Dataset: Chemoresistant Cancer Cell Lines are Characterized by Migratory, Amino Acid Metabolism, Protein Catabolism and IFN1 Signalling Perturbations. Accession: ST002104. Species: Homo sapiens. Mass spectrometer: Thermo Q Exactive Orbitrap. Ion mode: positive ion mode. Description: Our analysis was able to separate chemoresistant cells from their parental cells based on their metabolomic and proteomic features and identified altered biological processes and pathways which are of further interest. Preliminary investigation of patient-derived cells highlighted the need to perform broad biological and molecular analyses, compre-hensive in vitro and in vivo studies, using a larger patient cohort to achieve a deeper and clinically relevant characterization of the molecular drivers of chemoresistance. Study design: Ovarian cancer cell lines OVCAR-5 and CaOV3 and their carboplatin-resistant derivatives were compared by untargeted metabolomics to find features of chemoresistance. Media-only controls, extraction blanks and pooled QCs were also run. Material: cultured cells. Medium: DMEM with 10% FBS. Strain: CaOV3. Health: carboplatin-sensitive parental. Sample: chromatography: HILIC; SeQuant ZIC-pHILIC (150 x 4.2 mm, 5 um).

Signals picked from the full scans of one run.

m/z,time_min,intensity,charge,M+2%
376.732,15.47,2.7e6,-,-
105.043,15.47,2.7e6,1,-
235.967,15.47,1.5e6,-,-
433.822,15.47,9.9e5,-,-
375.864,15.47,9.6e5,-,-
765.578,15.49,2.6e6,-,-
134.045,15.49,2.5e6,-,-
774.528,15.49,1.6e6,-,-
770.534,15.49,1.6e6,-,-
216.063,15.49,1.6e6,-,-
238.045,15.49,1.5e6,-,-
373.866,15.49,9.9e5,-,-
749.751,15.50,4.3e6,-,-
257.949,15.50,2.6e6,-,-
199.991,15.50,2.5e6,-,-
766.614,15.50,1.6e6,-,-
260.027,15.50,1.4e6,-,-
315.908,15.50,1.2e6,-,-
491.781,15.50,9.4e5,-,-
133.061,15.52,3.2e6,1,-
746.793,15.52,2.4e6,-,-
177.025,15.52,2.4e6,-,-
743.759,15.52,2.4e6,-,-
155.043,15.52,1.7e6,-,-
748.788,15.52,1.1e6,-,-
753.743,15.52,1.0e6,-,-
742.799,15.54,5.2e6,-,-
740.802,15.55,4.4e6,-,-
744.797,15.55,4.3e6,-,-
728.893,15.55,1.5e6,-,-
734.886,15.57,2.8e6,-,-
741.837,15.57,2.1e6,-,-
737.844,15.58,4.6e6,-,-
735.846,15.60,3.8e6,-,-
739.841,15.60,3.6e6,-,-
738.804,15.60,2.2e6,-,-
733.849,15.60,2.0e6,-,-
731.926,15.60,1.2e6,-,-
723.938,15.60,1.2e6,-,-
732.888,15.61,3.5e6,-,-
730.890,15.61,3.1e6,-,-
727.933,15.61,2.5e6,-,-
736.882,15.61,1.7e6,-,-
720.980,15.61,1.5e6,-,-
724.976,15.61,1.3e6,-,-
186.954,15.61,1.0e6,-,-
725.935,15.63,2.0e6,-,-
729.931,15.63,1.9e6,-,-
722.977,15.63,1.8e6,-,-
718.022,15.63,9.5e5,-,-
321.103,15.69,1.2e6,-,-
490.652,15.70,2.4e6,-,-
299.121,15.70,1.8e6,1,-
546.615,15.70,9.5e5,-,-
354.771,15.72,1.0e6,-,-
147.065,15.72,9.8e5,-,-
238.855,15.73,4.0e6,-,-
338.076,15.73,2.3e6,-,-
345.858,15.73,2.1e6,-,-
296.813,15.73,2.0e6,-,-
294.816,15.73,1.7e6,-,-
245.113,15.73,1.5e6,-,-
295.876,15.73,1.3e6,-,-
403.817,15.73,1.3e6,-,-
353.834,15.73,1.2e6,-,-
298.810,15.73,1.1e6,-,-
293.879,15.73,1.1e6,-,-
411.793,15.73,1.0e6,-,-
401.820,15.73,1.0e6,-,-
164.092,15.73,9.4e5,-,-
178.899,15.75,5.6e6,-,-
227.944,15.75,5.4e6,-,-
203.053,15.75,4.7e6,-,-
285.903,15.75,4.0e6,-,-
236.858,15.75,3.7e6,-,-
180.896,15.75,3.7e6,-,-
287.900,15.75,2.8e6,-,-
362.241,15.75,2.7e6,2,-
302.829,15.75,2.5e6,-,-
304.826,15.75,2.0e6,-,-
343.861,15.75,1.9e6,-,-
240.852,15.75,1.2e6,-,-
235.921,15.75,1.0e6,-,-
306.871,15.75,9.3e5,-,-
146.081,15.75,9.2e5,-,-
198.085,15.76,5.5e6,-,-
120.941,15.76,4.3e6,-,-
244.871,15.76,3.8e6,-,-
249.157,15.76,3.0e6,1,-
702.496,15.76,2.7e6,-,-
132.077,15.76,2.5e6,-,-
246.868,15.76,2.5e6,-,-
169.058,15.76,2.4e6,-,-
177.962,15.76,2.2e6,-,-
395.215,15.76,2.0e6,1,-
229.941,15.76,2.0e6,-,-
284.863,15.76,1.7e6,-,-
122.938,15.76,1.6e6,-,-
199.044,15.76,1.5e6,-,-
328.853,15.76,1.3e6,-,-
